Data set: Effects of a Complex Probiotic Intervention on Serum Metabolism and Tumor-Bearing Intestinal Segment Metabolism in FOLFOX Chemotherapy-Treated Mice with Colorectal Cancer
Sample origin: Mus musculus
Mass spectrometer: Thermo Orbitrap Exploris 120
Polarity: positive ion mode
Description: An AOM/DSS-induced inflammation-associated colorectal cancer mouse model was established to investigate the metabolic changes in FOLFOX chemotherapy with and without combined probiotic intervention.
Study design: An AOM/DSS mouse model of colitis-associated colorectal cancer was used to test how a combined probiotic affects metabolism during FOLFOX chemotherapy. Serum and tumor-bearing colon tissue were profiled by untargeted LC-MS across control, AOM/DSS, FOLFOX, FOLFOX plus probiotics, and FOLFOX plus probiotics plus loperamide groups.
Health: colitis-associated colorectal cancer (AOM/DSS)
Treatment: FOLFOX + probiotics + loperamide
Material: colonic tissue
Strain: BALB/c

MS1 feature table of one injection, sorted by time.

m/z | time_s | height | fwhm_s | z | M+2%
397.208 | 243 | 5.3e5 | 5 | - | -
275.135 | 243 | 5.3e5 | 4 | - | -
493.208 | 243 | 4.0e5 | 3 | - | -
594.300 | 243 | 3.7e5 | 5 | 1 | -
404.212 | 243 | 2.7e5 | 4 | - | -
414.246 | 243 | 2.4e5 | 6 | - | -
120.081 | 243 | 2.2e5 | 34 | - | -
335.074 | 244 | 1.1e6 | 3 | - | -
203.103 | 244 | 5.0e5 | 4 | - | -
357.056 | 244 | 4.4e5 | 3 | - | -
221.113 | 244 | 3.4e5 | 5 | - | -
370.052 | 244 | 3.1e5 | 6 | - | -
388.231 | 244 | 3.1e5 | 6 | - | -
432.221 | 244 | 2.8e5 | 3 | - | -
156.964 | 244 | 2.8e5 | 6 | - | -
348.070 | 245 | 2.9e6 | 5 | 1 | -
292.114 | 245 | 1.0e6 | 3 | - | -
170.092 | 245 | 7.0e5 | 27 | - | -
359.204 | 245 | 6.6e5 | 8 | - | -
359.156 | 245 | 6.3e5 | 3 | - | -
327.166 | 245 | 3.2e5 | 6 | - | -
253.129 | 245 | 2.9e5 | 18 | - | -
394.128 | 245 | 2.4e5 | 3 | - | -
387.200 | 245 | 2.3e5 | 4 | - | -
418.242 | 245 | 2.2e5 | 6 | - | -
247.129 | 246 | 6.8e5 | 3 | - | -
324.059 | 246 | 3.7e5 | 6 | - | -
213.098 | 246 | 3.6e5 | 23 | - | -
214.969 | 246 | 2.3e5 | 6 | - | -
332.996 | 246 | 2.3e5 | 6 | - | -
250.645 | 246 | 7.2e5 | 4 | 2 | -
405.197 | 246 | 6.0e5 | 3 | - | -
146.165 | 246 | 5.6e5 | 21 | - | -
159.168 | 246 | 4.2e5 | 22 | - | -
492.242 | 246 | 3.1e5 | 3 | - | -
398.203 | 246 | 2.9e5 | 4 | - | -
432.702 | 246 | 2.6e5 | 3 | - | -
317.193 | 247 | 2.0e6 | 6 | 1 | -
416.226 | 247 | 5.6e5 | 6 | 1 | -
333.188 | 247 | 4.4e5 | 6 | - | -
343.197 | 247 | 4.4e5 | 4 | - | -
264.071 | 247 | 4.1e5 | 3 | - | -
361.183 | 247 | 2.9e5 | 5 | - | -
239.150 | 247 | 2.7e5 | 6 | - | -
188.176 | 248 | 1.8e6 | 26 | 1 | -
568.139 | 248 | 1.0e6 | 4 | 1 | -
180.088 | 248 | 5.5e5 | 4 | - | -
590.120 | 248 | 3.5e5 | 4 | - | -
289.187 | 248 | 2.5e5 | 4 | - | -
550.128 | 248 | 2.5e5 | 4 | - | -
391.194 | 248 | 2.4e5 | 4 | - | -
233.113 | 248 | 2.2e5 | 5 | - | -
568.185 | 248 | 1.1e6 | 3 | 1 | -
375.199 | 248 | 5.0e5 | 3 | - | -
584.159 | 248 | 3.9e5 | 3 | - | -
563.230 | 248 | 3.8e5 | 3 | - | -
546.203 | 248 | 3.6e5 | 3 | - | -
184.958 | 248 | 3.3e5 | 6 | - | -
290.146 | 249 | 2.4e6 | 4 | 1 | 4
489.115 | 249 | 1.2e6 | 3 | - | -
275.160 | 249 | 9.0e5 | 8 | - | -
315.080 | 249 | 7.6e5 | 3 | - | -
300.084 | 249 | 3.0e5 | 3 | - | -
345.213 | 249 | 2.5e5 | 11 | - | -
374.215 | 250 | 2.7e6 | 6 | 1 | -
114.066 | 250 | 2.5e6 | 53 | 1 | -
342.166 | 250 | 4.9e5 | 4 | - | -
274.990 | 250 | 3.9e5 | 9 | - | -
405.209 | 250 | 2.9e5 | 4 | - | -
270.169 | 250 | 2.2e5 | 7 | - | -
339.097 | 250 | 3.0e6 | 4 | 1 | -
361.079 | 250 | 2.8e6 | 4 | 1 | 9
261.156 | 250 | 1.9e6 | 4 | 1 | -
174.135 | 250 | 1.2e6 | 7 | 1 | -
377.053 | 250 | 1.1e6 | 4 | - | -
420.163 | 250 | 1.1e6 | 3 | - | -
345.071 | 250 | 7.6e5 | 6 | - | -
89.107 | 250 | 7.4e5 | 23 | - | -
404.226 | 250 | 4.2e5 | 10 | - | -
383.061 | 250 | 3.5e5 | 4 | - | -
290.964 | 250 | 2.4e5 | 9 | - | -
303.178 | 251 | 2.8e6 | 4 | 1 | -
247.094 | 251 | 2.0e6 | 6 | 1 | -
300.203 | 251 | 1.7e6 | 6 | 1 | -
122.081 | 251 | 1.1e6 | 33 | - | -
72.081 | 251 | 8.8e5 | 24 | - | -
147.113 | 251 | 8.2e5 | 25 | - | -
204.087 | 251 | 7.3e5 | 5 | - | -
343.234 | 251 | 3.6e5 | 7 | - | -
245.149 | 251 | 3.4e5 | 6 | - | -
415.207 | 251 | 2.9e5 | 4 | 2 | -
360.198 | 251 | 2.5e5 | 13 | - | -
143.081 | 251 | 2.3e5 | 39 | - | -
213.016 | 251 | 2.3e5 | 5 | - | -
186.076 | 251 | 2.2e5 | 6 | - | -
356.076 | 252 | 2.0e6 | 3 | - | -
378.058 | 252 | 6.2e5 | 3 | - | -
286.187 | 252 | 3.0e5 | 6 | - | -
228.027 | 252 | 2.3e5 | 4 | - | -
372.224 | 253 | 4.8e5 | 5 | - | -
390.210 | 253 | 3.8e5 | 8 | - | -
357.225 | 253 | 3.4e5 | 11 | - | -
346.208 | 253 | 2.7e5 | 10 | - | -
347.192 | 253 | 2.4e5 | 3 | - | -
401.214 | 253 | 2.2e5 | 4 | - | -
275.171 | 253 | 2.4e6 | 4 | 1 | -
308.102 | 253 | 2.3e6 | 4 | - | -
343.209 | 253 | 1.4e6 | 10 | 1 | -
259.092 | 253 | 1.2e6 | 3 | - | -
340.020 | 253 | 4.1e5 | 6 | - | -
262.140 | 253 | 3.8e5 | 8 | - | -
407.229 | 253 | 3.7e5 | 6 | 1 | -
258.037 | 253 | 3.2e5 | 8 | - | -
627.175 | 253 | 3.1e5 | 6 | - | -
258.144 | 253 | 2.7e5 | 8 | - | -
346.028 | 253 | 2.6e5 | 7 | - | -
377.179 | 253 | 2.2e5 | 4 | - | -
284.053 | 254 | 2.3e6 | 5 | 1 | -
324.046 | 254 | 1.3e6 | 7 | 1 | -
375.199 | 254 | 9.9e5 | 4 | - | -
302.064 | 254 | 8.9e5 | 5 | - | -
531.293 | 254 | 3.3e5 | 4 | 2 | -
156.149 | 254 | 3.2e5 | 29 | - | -
400.230 | 254 | 2.2e5 | 13 | - | -
223.082 | 255 | 4.9e5 | 6 | - | -
315.172 | 255 | 3.4e5 | 6 | 2 | -
361.183 | 255 | 3.2e5 | 8 | - | -
289.162 | 255 | 2.0e6 | 4 | 1 | 5
374.156 | 255 | 1.3e6 | 3 | - | -
263.087 | 255 | 9.0e5 | 4 | - | -
245.077 | 255 | 5.6e5 | 3 | - | -
397.256 | 255 | 3.6e5 | 6 | - | -
503.258 | 255 | 2.6e5 | 3 | - | -
194.103 | 255 | 2.4e5 | 4 | - | -
387.199 | 255 | 2.2e5 | 6 | - | -
110.071 | 256 | 9.1e5 | 27 | - | -
484.117 | 256 | 5.9e5 | 3 | - | -
299.085 | 256 | 5.3e5 | 5 | - | -
140.093 | 256 | 4.3e5 | 10 | - | -
233.150 | 256 | 2.9e5 | 8 | - | -
109.028 | 256 | 2.9e5 | 8 | - | -
249.072 | 256 | 2.8e5 | 4 | - | -
471.268 | 256 | 2.4e5 | 11 | - | -
290.146 | 257 | 2.1e6 | 4 | 1 | -
428.037 | 257 | 5.8e5 | 6 | 1 | -
314.121 | 257 | 4.5e5 | 6 | - | -
276.155 | 258 | 2.2e6 | 4 | 1 | -
255.134 | 258 | 1.4e6 | 8 | 1 | -
340.081 | 258 | 4.8e5 | 4 | - | -
360.140 | 258 | 3.3e5 | 5 | - | -
246.181 | 258 | 2.5e5 | 6 | - | -
223.075 | 258 | 7.9e5 | 23 | - | -
324.059 | 258 | 4.3e5 | 6 | - | -
247.140 | 258 | 4.2e5 | 8 | - | -
200.953 | 258 | 3.0e5 | 4 | - | -
480.280 | 258 | 2.3e5 | 3 | - | -
574.809 | 260 | 1.6e6 | 4 | 2 | -
204.134 | 260 | 1.4e6 | 7 | 1 | -
266.160 | 260 | 1.2e6 | 5 | 1 | -
313.029 | 260 | 6.8e5 | 5 | - | -
382.214 | 260 | 5.2e5 | 4 | 2 | -
273.037 | 260 | 3.8e5 | 6 | - | -
346.184 | 260 | 2.4e5 | 5 | - | -
239.139 | 260 | 8.6e5 | 8 | 1 | -
219.005 | 260 | 7.7e5 | 5 | - | -
539.290 | 260 | 5.7e5 | 4 | 2 | -
172.108 | 260 | 2.6e5 | 9 | - | -
237.016 | 260 | 2.2e5 | 4 | - | -
130.086 | 260 | 2.2e5 | 36 | - | -
329.193 | 261 | 2.3e6 | 7 | 1 | -
362.203 | 261 | 3.1e5 | 4 | - | -
461.247 | 261 | 2.7e5 | 6 | - | -
333.177 | 261 | 2.5e5 | 3 | - | -
313.112 | 262 | 2.5e5 | 3 | - | -
261.156 | 262 | 7.7e5 | 4 | - | -
262.176 | 262 | 7.5e5 | 4 | - | -
612.128 | 262 | 2.3e5 | 3 | - | -
176.122 | 263 | 7.2e5 | 27 | - | -
433.204 | 263 | 3.2e5 | 3 | - | -
376.194 | 263 | 2.7e5 | 6 | - | -
488.258 | 264 | 7.2e5 | 4 | 1 | -
449.077 | 264 | 5.4e5 | 5 | 1 | -
690.597 | 264 | 4.3e5 | 3 | 2 | -
690.346 | 264 | 2.9e5 | 3 | 2 | -
457.252 | 264 | 2.3e5 | 6 | - | -
427.095 | 264 | 2.7e6 | 7 | 1 | 8
305.001 | 264 | 1.2e6 | 10 | 1 | -
399.145 | 264 | 9.4e5 | 8 | 1 | -
320.975 | 264 | 8.7e5 | 9 | - | -
390.198 | 264 | 3.5e5 | 3 | - | -
521.067 | 265 | 1.9e6 | 3 | 1 | -
261.037 | 265 | 1.9e6 | 8 | 1 | -
243.026 | 265 | 1.8e6 | 8 | 1 | -
247.094 | 265 | 1.6e6 | 16 | 1 | -
278.063 | 265 | 1.5e6 | 4 | 1 | -
543.049 | 265 | 1.2e6 | 3 | 1 | -
298.993 | 265 | 1.1e6 | 6 | 1 | -
205.118 | 265 | 7.4e5 | 6 | - | -
271.152 | 265 | 6.7e5 | 4 | 2 | -
207.005 | 265 | 5.8e5 | 5 | - | -
565.031 | 265 | 4.6e5 | 4 | - | -
581.005 | 265 | 3.0e5 | 3 | - | -
559.023 | 265 | 2.8e5 | 3 | - | -
260.053 | 265 | 2.7e5 | 8 | - | -
225.016 | 266 | 1.4e6 | 4 | 1 | -
219.134 | 266 | 6.8e5 | 6 | - | -
127.039 | 266 | 6.3e5 | 4 | - | -
489.231 | 266 | 6.2e5 | 4 | 2 | -
170.058 | 266 | 5.1e5 | 8 | - | -
315.080 | 266 | 4.4e5 | 12 | - | -
98.984 | 266 | 3.5e5 | 4 | - | -
718.378 | 266 | 3.1e5 | 3 | 3 | -
402.979 | 267 | 3.8e5 | 6 | - | -
518.268 | 267 | 2.7e5 | 3 | - | -
664.172 | 267 | 2.3e5 | 4 | - | -
676.698 | 267 | 2.2e5 | 3 | 3 | -
244.165 | 267 | 1.1e6 | 7 | 1 | -
235.071 | 267 | 3.2e5 | 4 | - | -
346.690 | 267 | 3.0e5 | 5 | 2 | -
150.058 | 267 | 2.7e5 | 51 | - | -
584.133 | 268 | 1.5e6 | 3 | 1 | -
508.264 | 268 | 2.5e5 | 4 | - | -
312.192 | 268 | 2.2e5 | 5 | - | -
424.038 | 269 | 5.7e5 | 6 | - | -
625.159 | 269 | 4.5e5 | 3 | - | -
315.203 | 269 | 3.1e5 | 16 | - | -
144.102 | 269 | 3.0e5 | 3 | - | -
426.246 | 269 | 2.3e5 | 6 | - | -
402.056 | 269 | 1.4e6 | 6 | 1 | -
389.132 | 269 | 4.1e5 | 6 | - | -
517.742 | 269 | 2.9e5 | 4 | 2 | -
338.076 | 270 | 8.3e5 | 5 | - | -
543.075 | 270 | 2.5e5 | 5 | - | -
387.089 | 270 | 2.2e5 | 12 | - | -
301.187 | 270 | 2.1e5 | 8 | - | -
302.164 | 271 | 8.1e5 | 3 | 2 | -
187.144 | 271 | 4.4e5 | 6 | - | -
439.236 | 271 | 2.2e5 | 6 | 2 | -
283.045 | 271 | 1.4e6 | 6 | - | -
164.008 | 271 | 1.2e6 | 7 | - | -
305.027 | 271 | 7.3e5 | 6 | - | -
220.003 | 271 | 3.6e5 | 7 | - | -
185.990 | 271 | 3.1e5 | 8 | - | -
179.982 | 271 | 2.7e5 | 7 | - | -
283.967 | 271 | 2.6e5 | 8 | - | -
304.161 | 271 | 2.6e5 | 6 | - | -
424.065 | 271 | 2.6e5 | 5 | - | -
201.964 | 271 | 2.5e5 | 8 | - | -
605.310 | 272 | 1.5e6 | 4 | 2 | -
235.092 | 272 | 9.3e5 | 27 | - | -
293.098 | 272 | 6.6e5 | 12 | 1 | -
580.992 | 272 | 2.2e5 | 3 | - | -
350.066 | 273 | 5.1e5 | 7 | 1 | -
388.160 | 273 | 3.6e5 | 12 | - | -
556.138 | 273 | 2.8e5 | 5 | - | -
290.100 | 273 | 8.5e5 | 7 | 1 | -
307.083 | 273 | 3.8e5 | 3 | - | -
214.640 | 273 | 2.2e5 | 26 | - | -
635.141 | 274 | 9.6e5 | 5 | 1 | -
763.907 | 274 | 7.3e5 | 3 | 2 | -
509.607 | 274 | 5.8e5 | 3 | 3 | -
243.151 | 274 | 4.1e5 | 39 | - | -
754.179 | 274 | 3.5e5 | 3 | - | -
827.936 | 274 | 3.2e5 | 3 | - | -
669.079 | 274 | 2.7e5 | 4 | - | -
695.049 | 275 | 9.2e5 | 3 | 3 | -
433.562 | 275 | 3.0e5 | 5 | 3 | -
457.259 | 275 | 2.9e5 | 3 | - | -
651.115 | 275 | 2.7e5 | 5 | - | -
378.230 | 275 | 2.7e5 | 3 | 2 | -
463.588 | 275 | 7.0e5 | 3 | - | -
252.639 | 275 | 2.8e5 | 3 | - | -
415.135 | 275 | 2.4e5 | 5 | - | -
754.660 | 276 | 2.3e6 | 2 | 2 | -
754.410 | 276 | 1.2e6 | 2 | 2 | -
325.092 | 276 | 5.8e5 | 6 | - | -
627.856 | 276 | 3.7e5 | 3 | - | -
796.225 | 276 | 2.4e5 | 4 | - | -
524.958 | 277 | 2.1e6 | 2 | - | -
1005.877 | 277 | 7.1e5 | 3 | - | -
1114.604 | 277 | 6.7e5 | 4 | - | -
304.032 | 277 | 6.5e5 | 9 | - | -
1114.319 | 277 | 6.3e5 | 4 | - | -
525.627 | 277 | 6.3e5 | 3 | - | -
908.221 | 277 | 6.0e5 | 3 | - | -
1045.531 | 277 | 6.0e5 | 3 | 2 | -
466.085 | 277 | 4.3e5 | 5 | - | -
1066.375 | 277 | 3.5e5 | 3 | - | -
1117.458 | 277 | 2.7e5 | 5 | - | -
684.256 | 277 | 2.6e5 | 3 | - | -
959.504 | 277 | 2.2e5 | 5 | 2 | -
185.071 | 278 | 2.2e6 | 6 | - | -
286.087 | 278 | 2.1e6 | 9 | 1 | -
222.029 | 278 | 1.9e6 | 8 | - | -
1114.462 | 278 | 7.0e5 | 4 | - | -
539.290 | 278 | 6.8e5 | 3 | - | -
347.074 | 278 | 6.5e5 | 7 | - | -
907.969 | 278 | 6.4e5 | 3 | - | -
389.120 | 278 | 6.1e5 | 6 | - | -
1114.178 | 278 | 5.8e5 | 4 | - | -
341.989 | 278 | 4.9e5 | 9 | - | -
1066.176 | 278 | 4.6e5 | 3 | - | -
1114.745 | 278 | 4.2e5 | 8 | - | -
1114.032 | 278 | 4.0e5 | 6 | - | -
1117.317 | 278 | 3.8e5 | 4 | - | -
348.680 | 278 | 3.7e5 | 3 | - | -
1066.577 | 278 | 3.4e5 | 4 | - | -
1117.176 | 278 | 3.1e5 | 6 | - | -
1116.748 | 278 | 2.9e5 | 7 | 1 | -
1056.059 | 278 | 2.7e5 | 4 | - | -
499.973 | 278 | 2.4e5 | 7 | - | -
158.128 | 278 | 2.4e5 | 20 | - | -
218.984 | 278 | 2.2e5 | 49 | - | -
125.000 | 278 | 7.3e5 | 7 | - | -
487.098 | 278 | 6.8e5 | 6 | - | -
720.864 | 278 | 5.4e5 | 2 | - | -
204.147 | 278 | 4.8e5 | 18 | - | -
366.053 | 278 | 4.7e5 | 6 | - | -
556.820 | 278 | 4.1e5 | 11 | 2 | -
618.354 | 278 | 3.6e5 | 3 | 3 | -
304.098 | 278 | 3.1e5 | 7 | - | -
334.053 | 278 | 2.8e5 | 9 | - | -
1116.603 | 278 | 2.6e5 | 7 | - | -
412.248 | 278 | 2.4e5 | 11 | - | -
342.016 | 279 | 1.1e6 | 7 | - | -
940.066 | 279 | 8.5e5 | 4 | - | -
300.155 | 279 | 4.6e5 | 3 | - | -
284.032 | 279 | 2.4e5 | 7 | - | -
939.781 | 280 | 8.3e5 | 3 | - | -
560.286 | 280 | 6.3e5 | 3 | 2 | -
940.210 | 280 | 6.0e5 | 3 | - | -
939.924 | 280 | 5.6e5 | 3 | - | -
1096.242 | 280 | 5.1e5 | 4 | 3 | -
939.495 | 280 | 5.0e5 | 4 | - | -
1096.077 | 280 | 3.4e5 | 3 | 3 | -
1117.035 | 280 | 2.8e5 | 4 | - | -
582.806 | 280 | 1.0e6 | 3 | - | -
345.078 | 280 | 8.0e5 | 5 | - | -
326.014 | 280 | 7.2e5 | 9 | - | -
184.096 | 280 | 6.0e5 | 7 | - | -
655.792 | 280 | 5.0e5 | 3 | - | -
696.156 | 280 | 4.1e5 | 3 | - | -
696.356 | 280 | 4.0e5 | 3 | - | -
940.351 | 280 | 3.9e5 | 4 | - | -
352.064 | 280 | 3.4e5 | 9 | - | -
574.195 | 280 | 2.9e5 | 4 | - | -
765.090 | 280 | 2.5e5 | 3 | - | -
521.969 | 280 | 2.5e5 | 8 | - | -
393.235 | 280 | 2.3e5 | 3 | - | -
951.459 | 280 | 2.2e5 | 3 | - | -
340.028 | 281 | 1.7e6 | 11 | 1 | -
486.253 | 281 | 5.0e5 | 3 | - | -
655.936 | 281 | 4.7e5 | 5 | - | -
363.999 | 281 | 4.5e5 | 9 | - | -
184.047 | 281 | 3.3e5 | 9 | - | -
184.011 | 281 | 3.1e5 | 8 | - | -
184.102 | 281 | 3.1e5 | 6 | - | -
375.224 | 282 | 1.0e6 | 2 | - | -
605.266 | 282 | 4.2e5 | 3 | - | -
437.261 | 282 | 1.2e6 | 3 | 2 | -
443.965 | 282 | 2.9e5 | 9 | - | -
869.201 | 282 | 2.3e5 | 6 | - | -
485.263 | 283 | 7.2e5 | 3 | 2 | -
442.747 | 283 | 7.1e5 | 4 | 2 | -
372.556 | 283 | 6.6e5 | 3 | 3 | -
478.769 | 283 | 5.6e5 | 5 | 2 | -
425.207 | 283 | 5.1e5 | 3 | - | -
761.053 | 283 | 3.4e5 | 5 | - | -
760.678 | 283 | 3.4e5 | 4 | 2 | -
760.803 | 283 | 3.2e5 | 5 | - | -
869.345 | 283 | 2.2e5 | 6 | - | -
323.697 | 284 | 7.2e5 | 3 | - | -
309.166 | 284 | 3.2e5 | 22 | - | -
384.539 | 284 | 2.2e5 | 3 | 3 | -
484.277 | 284 | 2.5e6 | 3 | 1 | -
316.690 | 284 | 7.6e5 | 3 | 2 | -
760.929 | 284 | 3.7e5 | 5 | - | -
216.632 | 284 | 2.6e5 | 3 | - | -
832.085 | 284 | 2.4e5 | 3 | - | -
451.240 | 286 | 3.9e5 | 8 | 3 | -
627.201 | 286 | 2.7e5 | 3 | - | -
83.060 | 286 | 2.7e6 | 64 | - | -
116.070 | 286 | 2.1e6 | 35 | - | -
300.683 | 286 | 5.3e5 | 3 | 2 | -
133.097 | 287 | 1.5e6 | 20 | 1 | -
480.777 | 287 | 7.1e5 | 3 | 2 | -
115.086 | 287 | 3.2e5 | 31 | - | -
213.075 | 287 | 2.4e5 | 11 | - | -
503.963 | 287 | 2.2e5 | 3 | - | -
175.110 | 288 | 8.6e5 | 15 | - | -
295.078 | 288 | 2.6e5 | 8 | - | -
175.128 | 288 | 1.0e6 | 18 | - | -
197.101 | 288 | 7.0e5 | 12 | - | -
175.105 | 289 | 3.5e5 | 18 | - | -
184.064 | 290 | 2.2e5 | 5 | - | -
189.134 | 290 | 2.3e6 | 20 | - | -
561.285 | 291 | 6.3e5 | 4 | 2 | -
205.154 | 291 | 3.4e5 | 16 | - | -
157.108 | 291 | 3.3e5 | 16 | - | -
130.097 | 291 | 2.2e5 | 20 | - | -
